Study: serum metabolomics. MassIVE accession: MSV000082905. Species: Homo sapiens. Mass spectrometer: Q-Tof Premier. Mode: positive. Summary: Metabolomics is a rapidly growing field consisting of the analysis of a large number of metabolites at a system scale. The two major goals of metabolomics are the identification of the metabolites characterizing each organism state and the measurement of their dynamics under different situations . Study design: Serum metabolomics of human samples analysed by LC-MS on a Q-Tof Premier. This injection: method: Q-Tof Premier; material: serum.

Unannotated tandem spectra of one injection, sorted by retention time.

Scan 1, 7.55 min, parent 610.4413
++++, > 50 %:
283.1743, 355.0687
+++, 20–50 %:
221.0842, 266.9986, 281.0513
++, 5–20 %:
89.0615, 133.0855, 147.0665, 177.1122, 245.2228, 263.2343, 326.9644, 400.9841, 415.0382
+, ≤ 5 %:
73.0488, 184.0737, 191.1273, 193.1584, 205.1442, 221.1386, 265.0149, 295.1788, 341.0183, 356.0650, 371.1016, 384.9514, 489.0518, 495.3274

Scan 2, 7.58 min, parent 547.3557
++++, > 50 %:
184.0732, 185.0763, 186.0781, 362.2788, 547.3505
++, 5–20 %:
86.0981, 124.9997, 187.0817, 361.2740, 529.3380
+, ≤ 5 %:
87.1024, 95.0864, 104.1074, 119.0839, 126.0033, 127.0034, 129.0558, 131.0862, 133.1016, 147.1128, 171.1148, 176.1513, 185.1466, 203.1842, 204.1850, 269.2232, 270.2303, 288.2403

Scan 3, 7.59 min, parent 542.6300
++++, > 50 %:
184.0722
+++, 20–50 %:
104.1090, 524.3116
++, 5–20 %:
86.0980, 124.9987
+, ≤ 5 %:
60.0824, 98.9919, 104.8504, 166.0617, 184.9421, 185.0808, 185.1534, 185.2044, 359.2560, 483.2370, 483.2608, 495.3187, 524.7609, 534.2756

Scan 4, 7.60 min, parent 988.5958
++++, > 50 %:
494.3191, 495.3247
++, 5–20 %:
184.0730, 476.3090, 477.3214
+, ≤ 5 %:
104.1065, 496.3151, 509.3393, 568.3414, 597.4239, 598.4237, 985.5689

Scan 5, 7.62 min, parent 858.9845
++++, > 50 %:
858.9802
++, 5–20 %:
104.1068, 177.1146, 385.2729, 479.1941, 545.7840, 575.3160, 575.8124, 587.8204
+, ≤ 5 %:
89.0617, 131.1000, 133.0876, 147.1011, 184.0735, 367.1892, 368.1961, 394.2544, 503.1704, 503.1886, 503.2090, 547.2110, 547.2507, 550.3296, 568.3151, 575.8333, 587.3244, 778.5301, 856.7377

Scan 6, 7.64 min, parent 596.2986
++++, > 50 %:
184.0721, 568.3403
+++, 20–50 %:
104.1072, 550.3289, 569.3447
++, 5–20 %:
86.0985, 383.1631, 495.3360, 551.3319, 565.1820, 596.2993
+, ≤ 5 %:
89.0638, 124.9989, 133.0859, 185.0739, 256.0304, 258.1138, 267.9998, 351.0145, 476.3127, 494.3180, 496.0919, 521.3525, 552.3491, 565.2023, 566.2089, 566.2350, 570.3332

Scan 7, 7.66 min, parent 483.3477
++++, > 50 %:
184.0737
+++, 20–50 %:
185.0764
++, 5–20 %:
125.0001
+, ≤ 5 %:
86.0977, 87.1004, 166.0635, 300.2623, 465.3147

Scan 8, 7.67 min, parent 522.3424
++++, > 50 %:
184.0737
+++, 20–50 %:
185.0766, 186.0780, 522.3463
++, 5–20 %:
125.0001, 337.2721, 504.3341
+, ≤ 5 %:
86.0980, 87.1012, 127.0041, 195.1222, 520.3380

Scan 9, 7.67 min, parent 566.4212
++++, > 50 %:
507.2488
++, 5–20 %:
104.1083, 146.9819
+, ≤ 5 %:
86.0975, 239.1493, 361.2714, 383.2556, 463.2220

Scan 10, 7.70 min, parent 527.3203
++++, > 50 %:
386.2763, 527.3162
+++, 20–50 %:
509.2859
++, 5–20 %:
355.2814, 385.2758
+, ≤ 5 %:
62.0625, 67.0549, 79.0549, 91.0561, 119.0847, 131.0851, 133.1048, 144.0885, 145.0997, 155.0094, 159.1151, 171.1140, 173.0189, 198.0549, 245.1022, 294.2301, 312.2354, 312.2500, 355.2978, 386.7235, 386.7841, 387.1722, 388.3861

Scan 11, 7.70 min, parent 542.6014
++++, > 50 %:
146.9829, 184.0724, 479.1825, 483.2582
+++, 20–50 %:
104.1051, 337.2735, 483.2356
++, 5–20 %:
79.0580, 337.2664

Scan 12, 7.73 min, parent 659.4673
++++, > 50 %:
544.3400
+++, 20–50 %:
184.0726
++, 5–20 %:
104.1080, 526.3262
+, ≤ 5 %:
544.9236, 545.3374, 545.8849, 546.2047, 546.4133

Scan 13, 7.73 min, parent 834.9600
++++, > 50 %:
104.1071, 563.3111
+++, 20–50 %:
479.1838, 526.3218, 544.3405, 563.8161
++, 5–20 %:
133.0882, 184.0732, 343.1932, 463.1866, 479.2342, 480.2055, 481.1965, 523.2206, 526.2626, 526.2918, 527.3237, 533.7809, 545.3410, 558.3687, 582.2938, 603.2155, 706.2691, 832.3449, 832.3889, 832.8734
+, ≤ 5 %:
86.0987, 582.2710

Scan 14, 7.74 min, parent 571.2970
++++, > 50 %:
184.0740
+++, 20–50 %:
526.3304, 544.3387
++, 5–20 %:
86.0983, 104.1093, 125.0005, 185.0779, 359.1683, 527.3372, 542.2345, 553.3349, 571.2947
+, ≤ 5 %:
166.0639, 237.9863, 252.9557, 255.9996, 261.1265, 312.0338, 358.1746, 359.1847, 415.1820, 495.1577, 528.0535, 539.1904, 541.2441, 545.3132, 545.3758, 553.3627

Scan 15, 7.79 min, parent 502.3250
++++, > 50 %:
361.2739, 502.3203
+++, 20–50 %:
484.2842
++, 5–20 %:
203.1785, 287.2337, 330.2781, 443.2551
+, ≤ 5 %:
62.0624, 67.0557, 81.0726, 86.0983, 91.0550, 95.0873, 105.0706, 117.0708, 119.0859, 124.9987, 129.0564, 131.0864, 133.1026, 145.1013, 163.0139, 171.1161, 175.1453, 185.1332, 216.0616, 269.2247, 441.2422

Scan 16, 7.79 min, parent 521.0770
++++, > 50 %:
184.0733
+++, 20–50 %:
104.1080, 185.0769, 503.3337
++, 5–20 %:
86.0983, 105.1115, 125.0007
+, ≤ 5 %:
60.0841, 87.1017, 166.0634, 258.1115, 337.2729, 338.2782, 444.2599, 502.3324

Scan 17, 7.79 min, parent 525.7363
++++, > 50 %:
184.0744
+++, 20–50 %:
124.9995, 185.0774, 482.2367
++, 5–20 %:
166.0578, 187.0853, 521.3787
+, ≤ 5 %:
98.9864, 104.1049, 104.1121, 105.1085, 105.1146, 186.0801

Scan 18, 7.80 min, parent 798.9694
++++, > 50 %:
104.1082, 502.3256, 539.3113
+++, 20–50 %:
455.1879, 520.3465
++, 5–20 %:
105.1097, 184.0718, 198.0901, 319.1879, 337.2767, 499.2067, 503.3257, 510.2748, 520.3719, 521.3442, 534.3705, 539.8228, 558.2668, 558.2925, 682.2761
+, ≤ 5 %:
89.0658, 177.1141, 439.2032, 502.8315, 509.7725, 539.8018, 579.1773, 796.9597

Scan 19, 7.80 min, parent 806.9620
++++, > 50 %:
520.3412, 521.3431
+++, 20–50 %:
184.0743, 677.3634, 806.9692
++, 5–20 %:
104.1078, 502.3282, 518.2264, 518.2488, 574.2406, 574.2670, 678.3747
+, ≤ 5 %:
185.0770, 282.0139, 335.1725, 443.2575, 471.1528, 471.1725, 503.3388, 518.7198, 520.2930, 520.8483, 520.9580, 522.3439, 524.1479, 525.1136, 547.2887, 654.2260

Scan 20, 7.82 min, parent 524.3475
++++, > 50 %:
481.2317, 524.3492
+++, 20–50 %:
184.0743, 186.0771, 463.2223
++, 5–20 %:
104.1073, 124.9997, 185.0775, 187.0807, 339.2730, 401.2683, 483.0229, 504.3221, 506.3447
+, ≤ 5 %:
86.0975, 87.1014, 105.1115, 106.1110, 120.9669, 127.0068, 188.0817, 194.9959, 195.0079, 338.2797, 361.2736, 383.2492, 484.9059, 506.3302

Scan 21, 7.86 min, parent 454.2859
++++, > 50 %:
393.2383
+++, 20–50 %:
282.2782, 436.2836
++, 5–20 %:
95.0816, 155.0105, 239.2401
+, ≤ 5 %:
71.0507, 83.0880, 97.1007, 98.9848, 133.0984, 184.0742, 257.2465, 411.2563, 436.2464, 439.2710, 454.2881

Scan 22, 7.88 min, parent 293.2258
++++, > 50 %:
293.2293
+++, 20–50 %:
165.0683, 169.0967, 195.1178, 223.1465
++, 5–20 %:
101.0606, 118.9260, 149.0196, 153.0658, 155.0934, 159.1129, 161.1307, 162.9476, 167.0887, 168.0962, 179.0817, 181.1003, 183.1198, 209.1251, 210.1445, 230.2730, 237.1729, 250.1756, 251.1786, 265.1896
+, ≤ 5 %:
86.0983, 105.0674, 109.0688

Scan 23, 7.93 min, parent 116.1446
++++, > 50 %:
74.0984, 116.1448
+++, 20–50 %:
58.0679
++, 5–20 %:
72.0836
+, ≤ 5 %:
57.0729, 57.9349, 60.0831, 61.0320, 74.9254, 74.9437, 75.0035, 75.1017, 86.0967, 88.1135

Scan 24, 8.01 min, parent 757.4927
++++, > 50 %:
184.0713, 269.2267, 287.2400, 361.2750, 757.4830
+++, 20–50 %:
125.0051, 173.0223, 441.2472, 459.2513, 497.3369
++, 5–20 %:
89.0618, 131.0885, 133.0873, 137.1286, 147.0986, 159.1175, 171.1030, 185.0780, 189.1250, 189.1539, 189.1697, 191.1215, 203.1771, 209.0241, 249.1705, 281.0558, 496.3470, 518.3064

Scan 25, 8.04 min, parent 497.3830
++++, > 50 %:
184.0732, 185.0763
++, 5–20 %:
86.0983, 125.0008, 479.3344
+, ≤ 5 %:
60.0843, 87.1016, 126.0041, 166.0635, 184.7931, 184.9504, 314.2775

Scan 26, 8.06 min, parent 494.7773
++++, > 50 %:
337.2767
+++, 20–50 %:
155.0111, 184.0747, 263.2378
++, 5–20 %:
81.0732, 98.9875, 109.1031, 121.1069, 123.1192, 137.1375, 147.1165, 149.1273, 173.0397, 245.2228, 245.2347
+, ≤ 5 %:
55.0562, 67.0578, 83.0856, 95.0835, 97.1036, 107.0927, 133.0988, 133.1273, 135.1143, 165.1608, 175.1502, 203.1806, 265.1153

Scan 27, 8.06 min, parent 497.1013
++++, > 50 %:
184.0738
+++, 20–50 %:
185.0768
++, 5–20 %:
86.0987, 125.0010, 479.3347
+, ≤ 5 %:
60.0847, 87.1020, 104.1090, 126.0048, 166.0633, 314.2785

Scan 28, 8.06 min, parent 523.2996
++++, > 50 %:
184.0744, 478.3315, 494.2358
+++, 20–50 %:
125.0006, 240.1008, 523.2989
++, 5–20 %:
86.0985, 104.1090, 178.9128, 185.0794, 196.9317, 234.9412, 237.9916, 276.8962, 282.0164, 294.0284, 302.9168, 313.2704, 387.1345, 417.1595, 419.2579, 435.1519, 478.3633, 479.3188, 491.1932, 493.2377, 496.3384, 514.3023

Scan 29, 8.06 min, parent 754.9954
++++, > 50 %:
184.0744, 496.3419, 518.3249
+++, 20–50 %:
459.2490
++, 5–20 %:
146.9825, 313.2746, 460.2527, 478.3295, 497.3427, 519.3244
+, ≤ 5 %:
86.0978, 125.0021, 185.0760, 314.2814, 496.9120, 507.3365, 518.8357, 520.0111, 754.9877

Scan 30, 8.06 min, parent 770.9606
++++, > 50 %:
184.0737, 496.3415, 550.2608, 770.9622
+++, 20–50 %:
478.3304, 653.3528
++, 5–20 %:
104.1097, 185.0772, 313.2779, 494.2174, 494.2430, 496.8260, 497.3547, 518.3217, 551.2676, 630.2162, 653.3926, 654.3391, 654.3623
+, ≤ 5 %:
282.0221, 361.9779, 417.0229, 459.2576, 495.2358, 498.0514, 552.2683, 654.3888, 684.4108

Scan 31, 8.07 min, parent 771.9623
++++, > 50 %:
184.0741, 496.3444, 771.9670
+++, 20–50 %:
552.2587
++, 5–20 %:
104.1086, 185.0822, 282.0131, 478.3334, 496.2339, 497.3209, 497.3543, 551.2504, 653.3602, 654.3615, 655.3604
+, ≤ 5 %:
185.7995, 284.0277, 296.0190, 312.0159, 494.2307, 495.2279, 495.2499, 497.9316, 498.3583, 550.2612, 656.3601, 688.2638, 750.3232

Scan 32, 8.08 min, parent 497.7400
++++, > 50 %:
184.0741
+++, 20–50 %:
185.0775
++, 5–20 %:
86.0989, 125.0014
+, ≤ 5 %:
87.1020, 126.0038, 166.0631, 186.0788, 314.2772, 479.3339

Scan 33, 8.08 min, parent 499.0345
++++, > 50 %:
184.0743, 185.0767, 186.0787
++, 5–20 %:
86.0979, 124.9998, 127.0052, 187.0810, 481.3367
+, ≤ 5 %:
60.0845, 71.0767, 87.1012, 104.1085, 126.0044, 185.2080, 185.9703, 185.9921, 186.9641, 187.1340, 189.0150, 190.1119, 316.2826, 479.3323, 497.3399

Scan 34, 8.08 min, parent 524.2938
++++, > 50 %:
184.0742, 496.2299
+++, 20–50 %:
240.0962, 282.0069, 478.3286, 496.3360, 524.2969
++, 5–20 %:
86.0987, 104.1082, 125.0003, 166.0671, 185.0782, 186.0716, 223.9995, 236.9443, 239.9942, 256.0119, 256.0270, 296.0223, 310.0394, 312.0139, 313.2665, 313.2856, 419.2577, 479.3419, 480.3342, 495.2440, 496.3702

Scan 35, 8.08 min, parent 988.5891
++++, > 50 %:
496.3398
+++, 20–50 %:
184.0749, 497.3438
++, 5–20 %:
478.3335, 498.3238, 550.2634, 653.3601, 655.3644, 755.4798, 988.5861
+, ≤ 5 %:
104.1071, 185.0807, 282.0236, 298.0433, 474.1623, 479.3333, 506.3450, 518.2933, 530.3560, 551.2434, 551.2723, 552.2458, 552.2743, 654.3422, 654.3855, 772.0124, 928.3808, 958.4789

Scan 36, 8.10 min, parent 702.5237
++++, > 50 %:
702.5341
+++, 20–50 %:
503.3068
++, 5–20 %:
89.0608, 133.0868, 177.1143
+, ≤ 5 %:
87.0493, 131.0700, 134.0205, 175.0983, 184.0747, 221.1385, 239.1503, 265.1616, 283.1693, 309.1925, 353.2183, 371.2311, 397.2402, 415.2531, 441.2877, 459.2852, 478.3197, 485.2875, 506.3565, 642.4678, 685.4949, 685.5199

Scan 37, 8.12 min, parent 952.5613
++++, > 50 %:
518.3209
++, 5–20 %:
459.2466, 468.3373, 952.5624
+, ≤ 5 %:
104.1084, 313.2759, 468.3613, 518.9817, 520.4174, 522.3447, 544.3267

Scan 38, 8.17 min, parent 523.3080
++++, > 50 %:
184.0745
+++, 20–50 %:
185.0773
++, 5–20 %:
125.0010
+, ≤ 5 %:
86.0983, 166.0645, 478.3351, 494.2359, 505.3456

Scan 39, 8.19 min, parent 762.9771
++++, > 50 %:
762.9783
++, 5–20 %:
104.1085, 184.0740, 478.3243, 496.3381, 510.3611, 515.3135
+, ≤ 5 %:
86.1003, 125.0004, 185.0658, 185.0783, 186.0774, 260.9221, 313.2732, 419.2453, 431.1798, 431.1964, 478.2512, 485.7856, 486.2762, 515.8170, 517.5596, 529.1611, 534.2800, 555.1616, 555.1732, 614.2641, 761.0981

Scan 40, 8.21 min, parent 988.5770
++++, > 50 %:
494.3729, 496.3384, 497.3383
++, 5–20 %:
496.3172

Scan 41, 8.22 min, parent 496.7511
++++, > 50 %:
184.0739
+++, 20–50 %:
104.1083, 478.3302
++, 5–20 %:
86.0985, 125.0011, 166.0646, 313.2761
+, ≤ 5 %:
60.0847, 71.0782, 163.0166, 185.0773, 258.1122, 419.2583, 479.3326, 494.7844

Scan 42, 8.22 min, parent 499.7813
++++, > 50 %:
184.0742, 186.0782
+++, 20–50 %:
104.1080, 125.0022, 185.0771, 481.3361
++, 5–20 %:
86.0989, 105.1117, 166.0643, 187.0811, 316.2878, 479.3313, 482.3318
+, ≤ 5 %:
60.0856, 87.1016, 106.1148, 127.0036, 168.0689, 184.9851, 186.2129, 186.9835, 313.2703, 314.2692, 315.2820, 422.2510, 481.8570, 496.3335, 497.3232

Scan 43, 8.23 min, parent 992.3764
++++, > 50 %:
496.3387, 497.3429
++, 5–20 %:
184.0744, 478.3304, 479.3343, 600.4437
+, ≤ 5 %:
104.1090, 185.0779, 498.3041, 498.5180, 498.8155, 498.9795, 499.3295, 499.5241, 510.3542, 511.3586, 599.4406, 989.5483

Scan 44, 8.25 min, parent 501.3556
++++, > 50 %:
501.3574
+++, 20–50 %:
184.0738, 185.0775, 186.0761
++, 5–20 %:
104.1075, 105.1117, 187.0774, 188.0817, 483.3381, 483.3763
+, ≤ 5 %:
60.0840, 61.0845, 86.1009, 87.1073, 106.1102, 125.0022, 127.0060, 128.0084, 186.1030, 314.2724

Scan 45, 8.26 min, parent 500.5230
++++, > 50 %:
184.0730, 185.0744, 186.0781
+++, 20–50 %:
104.1061, 105.1106, 124.9988, 187.0787, 315.2755, 482.3260, 482.3444
++, 5–20 %:
86.1014, 106.1107, 106.1181, 127.0020, 168.0628, 184.0868, 188.0820, 480.3467, 498.3621
+, ≤ 5 %:
60.0843, 166.0602, 315.2910

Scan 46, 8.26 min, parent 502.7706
++++, > 50 %:
265.0207
+++, 20–50 %:
213.9572, 281.0542, 339.2865

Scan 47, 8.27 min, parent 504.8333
++++, > 50 %:
282.0473, 445.2849, 446.2807
+++, 20–50 %:
86.0960
++, 5–20 %:
72.0791, 163.0174, 166.0738

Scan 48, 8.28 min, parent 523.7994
++++, > 50 %:
184.0738
+++, 20–50 %:
104.1085, 185.0769, 505.3507
++, 5–20 %:
86.0984, 105.1111, 125.0005, 506.3513
+, ≤ 5 %:
60.0833, 87.1013, 166.0628, 186.0787, 258.1130, 339.2894, 340.2917, 446.2776

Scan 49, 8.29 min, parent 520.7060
++++, > 50 %:
184.0732
+++, 20–50 %:
104.1075, 281.0548, 283.0642
++, 5–20 %:
124.9974, 146.9736, 147.0678, 148.0646, 266.0242, 282.0433, 327.9514, 328.9612, 363.2818, 417.0200, 417.0518, 457.1979, 461.2568, 502.3160
+, ≤ 5 %:
86.0966, 223.0756, 283.0464, 339.2789

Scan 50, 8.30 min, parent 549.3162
++++, > 50 %:
184.0743
+++, 20–50 %:
185.0769
++, 5–20 %:
337.1844, 504.3429, 520.2609, 522.3561, 531.3608
+, ≤ 5 %:
60.0830, 86.0981, 87.1019, 104.1073, 125.0014, 185.0087, 186.0909, 240.1038, 252.9559, 335.1672, 336.1749, 355.2020, 443.1693, 445.2765, 473.1615, 505.3471, 505.3638, 520.2325

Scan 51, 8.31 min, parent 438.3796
++++, > 50 %:
300.2322
+++, 20–50 %:
239.1478
++, 5–20 %:
89.0595, 133.0841, 228.1374, 230.1540, 242.1506
+, ≤ 5 %:
174.0922, 187.0956, 188.1049, 195.1207, 200.1058, 202.1206, 214.1214, 215.1310, 216.1340, 217.1454, 229.1420, 243.1609, 254.1922, 256.1706, 270.1783, 272.1991, 284.1953, 285.2043, 299.3186, 340.1867, 421.3503
